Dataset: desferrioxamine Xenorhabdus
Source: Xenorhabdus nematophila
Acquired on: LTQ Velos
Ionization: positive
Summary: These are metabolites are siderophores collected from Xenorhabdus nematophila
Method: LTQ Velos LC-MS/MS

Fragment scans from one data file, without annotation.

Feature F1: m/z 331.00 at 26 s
129.0293 13
129.9986 6
147.0317 10
156.0076 7
157.0063 6
174.9470 25
197.0203 10
209.0178 32
213.0129 11
214.0042 6
215.0161 9
216.9874 13
218.0254 20
226.0254 8
231.0515 24
232.0448 17
234.0618 6
237.0445 6
242.0503 6
246.0605 8
255.0700 31
256.1405 6
260.0577 6
269.1114 6
271.0981 7
273.0999 43
274.9985 12
285.0727 20
286.0928 6
287.1198 23
295.0853 9
296.0869 6
303.1196 15
313.1094 100
314.1298 34
321.9875 30

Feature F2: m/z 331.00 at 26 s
129.0287 13
129.9980 6
147.0292 10
156.0066 7
157.0078 5
174.9499 25
197.0244 11
209.0236 31
213.0961 11
214.0093 6
215.0112 10
216.9951 13
218.0252 19
226.0289 8
231.0568 25
232.0476 17
234.0726 6
237.0461 6
242.1198 6
246.0640 7
255.0784 30
256.1539 7
257.0815 5
260.0779 7
269.1187 6
271.0940 7
273.1030 43
275.0045 12
285.0718 19
287.1204 23
295.0943 9
296.1627 6
303.1283 16
313.1170 100
314.1355 34
321.9938 30

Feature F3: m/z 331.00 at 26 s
129.0309 13
130.0850 6
147.0345 10
156.0010 7
157.0146 6
174.9523 25
197.0157 10
209.0226 31
213.0998 11
214.0111 6
215.0167 9
216.9917 14
218.0242 19
226.0294 8
231.0596 25
232.0475 17
234.0735 6
237.0465 6
242.0597 6
246.0638 7
255.0793 29
256.1618 7
257.0799 5
260.0835 6
269.1013 6
271.0974 7
273.1031 41
275.0020 12
285.0710 20
287.1190 22
295.0959 9
296.1615 5
303.1302 15
313.1115 100
314.1266 35
321.9974 30

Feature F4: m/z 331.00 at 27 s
129.0335 12
130.0884 6
147.0382 11
156.0004 7
157.0315 5
174.9538 25
197.0151 11
209.0168 31
213.0259 11
214.0149 6
215.0144 9
216.9861 13
218.0225 19
226.0287 8
231.0630 25
232.0463 17
234.0764 6
237.0575 6
242.0543 6
246.0639 7
255.0808 29
256.1652 7
260.0872 7
269.0995 6
271.1185 7
273.1082 41
275.0107 13
285.0746 19
286.1094 5
287.1138 24
295.0891 9
296.1621 5
303.1348 15
313.1127 100
314.1283 34
321.9959 32

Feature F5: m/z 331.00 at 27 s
129.0297 12
130.0941 7
147.0384 11
156.0092 7
157.1139 6
174.9516 25
197.0100 10
209.0139 32
213.0223 11
214.0129 6
215.0303 10
216.9866 13
218.0191 19
226.0273 8
231.0654 26
232.0470 17
234.0740 6
242.0515 6
245.0338 6
246.0616 7
255.0794 31
256.1663 7
260.0848 7
269.0946 6
271.1192 7
273.1093 43
275.0035 13
285.0796 20
286.0960 5
287.1021 23
295.1034 9
296.0984 6
303.1309 15
313.1136 100
314.1253 33
321.9788 32

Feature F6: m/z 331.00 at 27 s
129.0251 12
130.0912 7
147.0356 11
156.0147 7
157.1170 6
174.9507 25
197.0104 11
209.0145 31
213.0241 11
214.0092 6
215.0275 10
216.9851 13
218.0186 19
226.0395 8
231.0618 27
232.0498 17
234.0586 7
237.0513 6
242.0489 6
245.0321 6
246.0593 7
255.0801 31
256.1721 7
260.0773 7
269.0898 6
271.1265 7
273.1155 42
275.0017 13
285.0859 21
287.0964 24
295.0957 9
296.0937 7
303.1270 15
313.1121 100
314.1227 34
321.9790 31

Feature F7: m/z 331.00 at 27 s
129.0236 12
130.0952 7
147.0336 10
156.0165 7
157.0871 6
174.9442 24
197.0110 11
209.0166 30
213.0231 11
214.0105 6
215.0289 9
216.9877 13
218.0177 18
226.0382 7
231.0560 26
232.0489 16
234.0537 7
237.0474 6
242.1227 5
245.0291 5
246.0522 8
255.0779 30
256.1536 8
260.0723 6
269.0810 6
271.1114 7
273.1096 42
275.0039 13
285.0867 21
287.0835 22
295.0930 9
296.0856 6
303.1255 14
313.1091 100
314.1203 33
321.9704 29

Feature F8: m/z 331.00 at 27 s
129.0234 12
130.0931 6
147.0341 10
156.0141 7
157.0744 6
174.9438 25
197.0063 11
209.0130 30
213.0176 11
214.0095 6
215.0285 10
216.9824 13
218.0061 18
226.0337 8
231.0484 27
232.0459 16
234.0534 6
237.0648 6
242.0477 6
245.0241 5
246.0548 8
255.0714 31
256.1614 8
260.0699 6
269.0760 6
271.1176 8
273.1081 42
275.0017 14
285.0835 21
287.0852 22
295.0933 9
296.0927 7
303.1306 15
313.1066 100
314.1148 33
321.9663 30

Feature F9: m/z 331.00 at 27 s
129.0345 12
130.0871 6
147.0289 10
156.0142 7
157.0197 6
174.9451 25
197.0162 11
209.0074 30
213.0154 10
214.0091 6
215.0259 9
216.9821 14
218.0077 18
226.0362 7
231.0537 26
232.0558 15
234.0767 6
237.0627 6
242.0558 6
245.0363 6
246.0542 8
255.0718 30
256.1585 8
260.0710 6
269.1198 6
271.1116 7
273.1064 41
275.0002 13
285.0773 20
287.0897 22
295.0855 8
296.0988 6
303.1284 15
313.1088 100
314.1125 33
321.9703 29

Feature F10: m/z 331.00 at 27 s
129.0370 12
130.0862 6
147.0366 10
156.0076 7
157.0695 6
174.9500 25
197.0190 10
209.0134 29
213.0155 9
214.0099 7
215.0288 9
216.9852 13
218.0131 17
226.0406 7
231.0545 26
232.0638 16
234.0688 6
237.0544 6
242.0636 5
245.0351 6
246.0630 8
255.0723 29
256.1585 8
260.0695 6
269.1178 6
271.1124 7
273.1030 40
274.9983 14
285.0742 19
287.0860 23
295.0807 8
296.0997 6
303.1415 15
313.1081 100
314.1106 33
321.9742 27

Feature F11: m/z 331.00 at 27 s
129.0333 12
130.0882 6
147.0336 9
156.0778 7
174.9473 25
197.0165 10
209.0134 29
213.0157 10
214.0044 7
215.0265 9
216.9831 14
218.0121 17
226.0382 7
231.0543 25
232.0573 15
234.0614 6
237.0363 6
242.1092 6
245.0298 6
246.0567 8
255.0645 30
256.1550 8
260.0777 6
269.1252 5
271.1039 7
273.1016 39
274.9954 13
285.0689 20
287.0860 22
295.0831 8
296.0976 6
303.1399 15
313.1045 100
314.1073 32
321.9471 27
322.7079 9

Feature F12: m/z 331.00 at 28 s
129.0347 11
130.0845 6
147.0297 9
155.9814 7
157.0101 6
174.9503 25
197.0144 11
209.0109 28
213.0132 9
214.0133 7
215.0266 9
216.9837 13
218.0124 17
226.0376 7
231.0494 25
232.0550 15
234.0544 6
242.1062 6
245.0323 6
246.0520 8
255.0646 30
256.1413 8
260.0727 6
271.0931 7
273.0967 39
274.9985 13
285.0674 20
286.1288 5
287.0834 22
295.1099 8
296.0981 6
303.1378 15
313.1022 100
314.1049 32
321.9457 25
322.7092 9

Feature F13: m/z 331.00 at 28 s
129.0349 12
130.0841 5
147.0343 8
155.9759 7
157.0074 6
174.9473 24
197.0128 10
209.0105 27
213.0145 9
214.0157 7
215.0233 8
216.9884 13
218.0054 16
226.0353 6
231.0545 25
232.0606 16
234.0522 5
242.0859 6
245.0308 6
246.0533 8
255.0665 30
256.1441 8
260.0725 6
269.1179 5
271.0963 6
273.0968 37
274.9932 13
285.0735 19
287.0840 20
295.1143 9
296.0998 5
303.1397 15
313.1039 100
314.1099 31
321.9481 24
322.7108 9

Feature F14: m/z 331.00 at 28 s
129.0332 12
130.0898 6
147.0341 9
155.9707 7
156.9967 6
174.9369 25
197.0098 11
209.0128 28
213.0145 10
214.0673 7
215.0284 9
216.9898 14
218.0028 17
226.0303 7
231.0488 26
232.0626 16
234.0657 6
237.0384 5
242.0157 7
245.0345 6
246.0654 9
255.0650 31
256.1435 8
260.0659 6
269.1208 5
271.0973 7
273.0945 39
274.9939 13
285.0737 20
287.0848 21
295.1247 9
296.0924 5
303.1404 15
313.1010 100
314.0988 31
321.9521 24

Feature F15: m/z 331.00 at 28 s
129.0335 12
130.0989 6
147.0371 10
155.9749 7
157.0004 6
174.9419 27
197.0199 11
209.0134 27
213.0200 11
214.0813 7
215.0241 9
216.9948 15
218.0069 17
226.0287 8
231.0540 26
232.0624 15
234.0696 5
237.0405 5
242.0379 6
245.0338 6
246.0624 9
255.0679 31
256.0807 8
260.0664 6
269.1270 5
271.0973 6
273.0972 39
274.9942 13
285.0771 20
287.0731 22
295.1272 9
296.0948 6
303.1380 15
313.1054 100
314.1002 32
321.9505 26

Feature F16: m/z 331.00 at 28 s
129.0325 11
130.0973 6
147.0308 10
155.9736 6
156.9952 6
174.9496 25
197.0153 11
209.0185 28
213.0221 10
214.0772 6
215.0235 9
216.9865 15
218.0031 18
226.0312 7
231.0531 25
232.0546 15
237.0362 5
241.0749 5
242.0378 6
245.0403 6
246.0658 8
255.0789 30
256.0757 8
260.0631 6
269.1248 6
271.0938 6
273.1000 39
274.9977 13
285.0782 20
287.0707 22
295.1252 8
296.0950 5
303.1357 14
313.1025 100
314.0941 33
321.9615 25

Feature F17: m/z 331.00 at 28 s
129.0359 11
130.0938 6
147.0466 10
156.0532 7
156.9961 6
174.9480 26
197.0108 11
209.0178 28
213.0247 11
214.0060 6
215.0183 9
216.9862 14
217.9994 19
226.0378 7
231.0510 25
232.0478 16
234.0290 5
241.0550 6
242.0366 6
245.0406 6
246.0739 8
255.0792 30
256.1625 9
269.1194 5
271.0909 7
273.1123 40
274.9928 13
285.0774 20
287.0716 21
295.1201 8
296.1115 7
303.1315 14
313.0992 100
314.0905 33
321.9486 26
322.6954 10

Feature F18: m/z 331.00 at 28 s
129.0363 11
130.0883 6
147.0488 10
155.9759 7
157.0669 6
174.9549 26
197.0086 10
209.0188 28
213.0251 11
214.0067 6
215.0099 9
216.9870 14
218.0070 19
226.0375 7
231.0605 26
232.0531 16
234.0263 6
241.0432 6
242.0395 5
245.0417 5
246.0837 9
255.0716 31
256.1687 9
260.0615 5
269.1220 5
271.0885 7
273.1208 40
274.9977 14
285.0760 20
287.0700 22
295.1153 8
296.1063 7
303.1294 16
313.1039 100
314.0945 33
321.9497 25

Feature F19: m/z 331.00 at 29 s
129.0356 11
130.0872 6
147.0385 10
155.9802 7
156.9978 6
174.9474 26
197.0056 11
209.0161 28
213.0228 10
214.0146 6
215.0148 9
216.9840 14
218.0056 19
226.0317 7
231.0567 26
232.0607 16
234.0399 6
241.0480 6
242.0379 5
245.0514 5
246.0825 9
255.0674 30
256.1693 9
260.0635 5
269.1176 5
271.0925 7
273.1195 39
274.9973 14
285.0665 20
287.0710 22
295.0606 8
296.1090 7
303.1251 17
313.1031 100
314.1055 33
321.9514 27

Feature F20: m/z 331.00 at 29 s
129.0303 11
130.0863 5
147.0369 10
155.9789 7
156.9940 6
174.9470 26
197.0082 11
209.0156 27
213.0229 10
214.0176 6
215.0103 9
216.9761 14
218.0097 20
226.0373 7
227.0217 5
231.0592 25
232.0597 15
234.0377 6
241.0455 6
245.0467 6
246.0809 8
255.0723 28
256.0904 8
260.0637 5
271.0756 7
273.1165 39
274.9977 13
285.0669 20
286.1088 6
287.0765 22
295.0580 8
296.1060 6
303.1262 16
313.1075 100
314.1076 33
321.9504 26

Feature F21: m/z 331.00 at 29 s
129.0325 11
130.0270 6
147.0357 9
155.9820 7
156.9924 6
174.9501 25
197.0091 10
209.0233 28
213.0254 11
214.0236 7
215.0137 9
216.9768 14
218.0214 19
226.0951 7
231.0635 24
232.0649 15
234.0471 6
241.0461 5
242.0461 5
245.0451 5
246.0763 8
255.0730 27
256.0805 8
260.0654 5
271.0918 8
273.1232 40
274.9998 13
285.0711 20
286.1115 6
287.0755 21
295.0607 8
296.1096 7
303.1367 16
313.1120 100
314.1068 32
321.9427 27

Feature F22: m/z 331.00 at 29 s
129.0305 12
130.0290 6
147.0353 9
155.9787 7
156.9980 6
174.9472 26
197.0090 10
209.0258 29
213.0252 11
214.0345 7
215.0083 9
216.9803 14
218.0145 19
226.0281 7
231.0602 25
232.0598 15
234.0473 6
241.0803 6
242.0666 5
245.0468 6
246.0699 8
255.0707 27
256.0809 8
269.1219 5
271.0856 7
273.1181 40
274.9943 13
285.0729 19
286.1062 5
287.0746 20
295.0627 8
296.0941 7
303.1406 16
313.1114 100
314.1039 32
321.9414 29

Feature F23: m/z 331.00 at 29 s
129.0384 12
130.0247 6
147.0341 9
155.9802 6
157.0054 6
174.9489 25
197.0080 10
209.0259 29
213.0289 11
214.0309 7
215.0045 9
216.9802 13
218.0182 19
226.0323 7
231.0648 25
232.0551 15
234.0498 6
241.0363 5
242.0385 6
245.0375 6
246.0691 8
255.0684 28
256.0800 8
269.1223 6
271.0949 8
273.1138 40
275.0084 13
285.0103 21
286.1041 5
287.0704 20
295.0610 8
296.1078 7
303.1369 16
313.1111 100
314.1044 32
321.9423 29

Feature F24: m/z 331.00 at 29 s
129.0356 12
130.0255 6
147.0337 9
155.9831 6
157.0112 6
174.9480 26
197.0114 10
209.0290 29
213.0265 11
214.0335 7
215.0087 9
216.9782 13
218.0153 19
226.0305 7
231.0620 26
232.0542 15
234.0521 7
242.0374 6
245.0449 6
246.0757 9
255.0680 30
256.0796 8
260.0644 5
269.1267 6
271.0912 7
273.1137 39
275.0085 13
285.0190 21
286.1023 6
287.0905 21
295.0486 8
296.0969 6
303.1289 17
313.1136 100
314.1082 33
321.9352 29

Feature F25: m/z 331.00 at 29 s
129.0343 12
130.0276 5
147.0305 9
155.9824 6
157.0085 6
174.9455 25
197.0056 10
209.0261 30
213.0241 11
214.0313 7
215.0059 9
216.9697 13
218.0142 20
226.0282 7
231.0591 25
232.0507 15
234.0406 7
241.0793 6
242.0522 6
245.0563 7
246.0700 9
255.0656 29
256.0846 8
260.1394 6
269.1050 5
271.0745 7
273.1070 39
275.0140 14
285.0701 20
287.0874 21
295.0504 7
296.1023 7
303.1255 16
313.1138 100
314.1053 33
321.9263 29

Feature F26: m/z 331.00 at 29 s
129.0299 12
130.0260 6
147.0318 8
155.9829 6
157.0139 5
174.9445 25
197.0137 10
209.0251 29
213.0269 11
214.0271 7
215.0097 9
216.9780 13
218.0138 20
226.0268 6
231.0612 24
232.0551 15
234.0391 6
241.0695 6
242.0533 5
245.0555 6
246.0855 8
255.0723 29
256.1690 7
260.1422 6
269.1274 5
271.0783 7
273.1073 37
275.0154 13
285.0746 19
287.0807 20
295.0546 7
296.1027 7
303.1288 16
313.1121 100
314.1044 31
321.9529 30

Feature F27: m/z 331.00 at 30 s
129.0297 11
130.0258 5
147.0331 8
155.9926 7
157.0156 6
174.9467 24
197.0152 10
209.0264 28
213.0207 11
214.0251 6
215.0131 9
216.9892 14
218.0142 19
226.0344 7
231.0685 24
232.0528 15
234.0413 6
241.0681 6
245.0535 6
246.0974 8
255.0786 29
256.1707 7
260.1412 6
269.1441 5
271.1026 8
273.1107 37
275.0297 12
285.0741 20
287.0836 19
295.0640 7
296.1064 7
303.1249 16
313.1191 100
314.1105 30
321.9483 30
322.6612 7

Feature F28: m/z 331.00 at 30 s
129.0298 11
130.0289 5
147.0361 8
155.9923 7
157.0958 7
174.9464 25
197.0143 10
209.0257 28
213.0214 11
214.0299 6
215.0087 10
216.9923 13
218.0197 19
226.0451 8
231.0634 24
232.0518 15
234.0480 6
237.0668 5
241.0657 5
245.0501 6
246.0962 8
255.0798 29
256.0987 8
260.0996 6
269.1447 5
271.1034 8
273.1217 38
275.0192 12
285.0809 19
287.0902 20
295.0873 7
296.1056 7
303.1312 16
313.1213 100
314.1189 31
321.9547 29

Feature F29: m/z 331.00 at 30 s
129.0300 10
130.0262 5
131.1412 5
147.0273 9
156.0100 7
157.0976 6
174.9496 24
197.0076 10
209.0309 29
213.0206 10
214.0798 6
215.0132 9
216.9996 14
218.0224 19
226.0459 7
231.0633 23
232.0508 15
234.0500 7
242.0573 5
245.1394 6
246.0955 8
255.0807 30
256.1691 7
260.1018 5
269.1430 5
271.0957 8
273.1236 39
275.0236 12
285.0808 19
287.0950 20
295.1209 8
296.1021 7
303.1325 15
313.1252 100
314.1308 29
321.9550 27

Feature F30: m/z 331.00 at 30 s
129.0349 11
131.1334 5
147.0298 9
156.0121 7
157.0919 6
174.9471 23
197.0041 10
209.0292 28
213.0204 11
214.0965 7
215.0141 9
216.9972 13
218.0203 19
226.0440 8
231.0605 22
232.0510 14
234.1244 7
242.0486 5
245.1391 6
246.0944 7
255.0825 29
256.1676 7
260.0973 6
269.1499 5
271.0905 8
273.1192 38
275.0209 12
285.0820 19
287.0942 19
295.1190 8
296.1045 6
303.1333 14
313.1236 100
314.1295 28
321.9619 29
322.6602 8

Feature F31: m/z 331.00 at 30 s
129.0379 10
147.0352 8
156.0085 7
157.0902 5
174.9451 23
197.0057 9
209.0258 29
213.0176 11
214.0746 6
215.0102 9
216.9865 13
218.0160 20
226.0432 8
231.0599 22
232.0496 13
234.1161 6
242.0482 6
245.1411 6
246.0896 7
255.0803 28
256.1699 8
260.0900 6
267.0654 5
269.1430 5
271.0789 7
273.1167 37
275.0178 11
285.0900 19
287.0938 19
295.1010 8
296.1010 7
303.1295 15
313.1191 100
314.1303 28
321.9584 28
322.6618 8

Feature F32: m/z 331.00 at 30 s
129.0355 10
147.0360 9
156.0043 7
157.0911 6
174.9435 22
196.9999 9
209.0279 29
213.0079 11
214.0841 6
215.0062 10
216.9920 13
218.0150 20
226.0456 8
231.0567 21
232.0482 13
234.1203 6
242.1270 6
245.1331 6
246.0795 7
255.0791 29
256.0850 8
260.0797 6
267.0528 5
269.1372 5
271.0695 7
273.1163 36
275.0111 12
285.0835 19
287.0951 18
295.0897 8
296.0891 7
303.1227 14
313.1149 100
314.1279 26
321.9644 29
322.6554 8

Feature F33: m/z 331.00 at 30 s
129.0369 10
130.0303 5
147.0408 8
156.0063 7
157.0261 6
174.9458 22
197.0055 8
209.0304 28
213.0140 11
214.0870 7
215.0152 9
217.0033 13
218.0158 19
226.0481 7
231.0604 22
232.0544 14
234.0562 6
242.1380 6
245.1324 6
246.0798 7
255.0847 29
256.1572 8
260.0783 6
267.0553 5
269.1332 5
271.0652 7
273.1232 36
275.0143 12
285.0882 19
287.1112 18
295.0924 7
296.1664 6
303.1285 15
313.1121 100
314.1259 27
321.9610 29

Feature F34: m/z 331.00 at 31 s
129.0427 11
130.0315 5
147.0523 9
156.0023 8
157.0239 6
174.9459 23
197.0074 9
209.0294 28
213.0169 11
214.0944 7
215.0126 9
217.0033 13
218.0080 19
226.0506 7
231.0614 21
232.0489 14
234.0519 7
242.1448 6
245.1266 6
246.0862 7
255.0862 29
256.0848 8
260.0778 5
267.0572 5
269.1280 5
271.0694 8
273.1190 35
275.0159 12
285.0909 20
287.1175 18
295.0953 7
296.1725 7
303.1295 14
313.1132 100
314.1387 27
321.9572 29

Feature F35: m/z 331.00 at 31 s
129.0378 11
147.1151 9
156.0011 8
157.0171 6
174.9471 22
197.0027 10
209.0263 28
213.0155 10
214.0900 6
215.0098 9
217.0027 12
218.0071 19
226.0497 7
231.0581 21
232.0460 14
234.0508 7
242.1393 6
245.1266 5
246.0805 7
255.0862 28
256.0847 8
260.0725 5
267.1292 5
269.1250 5
271.0686 8
273.1140 34
275.0141 12
285.0866 20
287.1135 18
295.0964 8
296.1730 7
303.1307 14
313.1103 100
314.1325 27
321.9673 29
322.6502 8

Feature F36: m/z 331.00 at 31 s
129.0399 11
130.0382 5
147.1071 10
155.9999 7
157.0212 6
174.9512 23
189.0285 5
197.0004 10
209.0235 26
213.0131 10
214.0912 6
215.0144 8
217.0071 12
218.0076 19
226.0456 7
231.0700 21
232.0435 14
234.0568 6
242.1362 6
245.1253 5
246.0765 7
255.0830 28
256.0871 8
260.0690 5
269.1156 5
271.0680 8
273.1148 33
275.0088 12
285.0881 18
287.1072 18
295.0977 7
296.1783 7
303.1397 15
313.1096 100
314.1291 27
321.9611 28

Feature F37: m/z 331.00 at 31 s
129.0364 11
130.0341 5
147.0475 10
156.0160 8
157.0145 6
174.9492 24
189.0285 5
196.9974 10
209.0174 27
213.0122 10
214.0900 6
215.0151 8
216.9967 12
218.0035 19
226.0453 7
231.0611 22
232.0457 15
234.0577 6
242.1362 5
245.1209 5
246.0725 7
255.0784 29
256.0809 8
260.0615 5
269.1072 6
271.0635 8
273.1118 34
275.0050 11
285.0815 19
287.1065 19
295.0932 7
296.1758 7
303.1323 15
313.1081 100
314.1248 27
321.9740 30

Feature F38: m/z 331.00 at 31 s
129.0355 11
130.0257 6
147.0475 10
156.0131 8
157.0121 6
174.9485 25
189.0175 5
196.9999 10
209.0144 27
213.0092 11
214.0912 6
215.0186 8
216.9992 13
218.0077 19
226.0410 7
231.0653 22
232.0417 15
234.0582 6
242.0549 6
245.1032 5
246.0692 7
255.0774 29
256.0814 9
260.0630 6
269.1077 6
271.0647 8
273.1114 35
275.0043 12
285.0739 20
287.1001 19
295.0922 8
296.1874 7
303.1322 14
313.1095 100
314.1221 28
321.9774 29

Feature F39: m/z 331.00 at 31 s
129.0364 10
130.0253 5
147.0467 10
156.0131 7
157.0121 6
174.9484 25
189.0198 5
196.9991 10
209.0143 28
213.0124 10
214.0835 6
215.0139 9
217.0074 13
218.0083 19
226.0337 7
231.0629 23
232.0381 14
234.0516 6
242.0498 5
245.1171 5
246.0900 7
255.0812 29
256.0805 8
260.0677 6
269.1269 6
271.0621 8
273.1154 35
275.0044 11
285.0699 19
287.0992 20
295.0931 8
296.1773 6
303.1398 15
313.1064 100
314.1119 29
321.9641 29

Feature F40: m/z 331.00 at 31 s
129.0326 10
130.0240 5
131.0256 5
147.0488 10
156.0059 7
157.0111 6
174.9486 26
196.9957 10
209.0086 28
213.0096 11
214.0843 6
215.0141 8
217.0034 14
218.0065 20
226.0273 7
231.0545 24
232.0333 15
234.0501 6
242.0441 5
245.1102 6
246.0715 7
255.0772 29
256.0753 9
260.0707 5
269.1156 6
271.0637 8
273.1164 34
275.0029 11
285.0683 19
287.0941 20
295.1104 8
296.1246 6
303.1368 14
313.1013 100
314.1106 30
321.9593 30
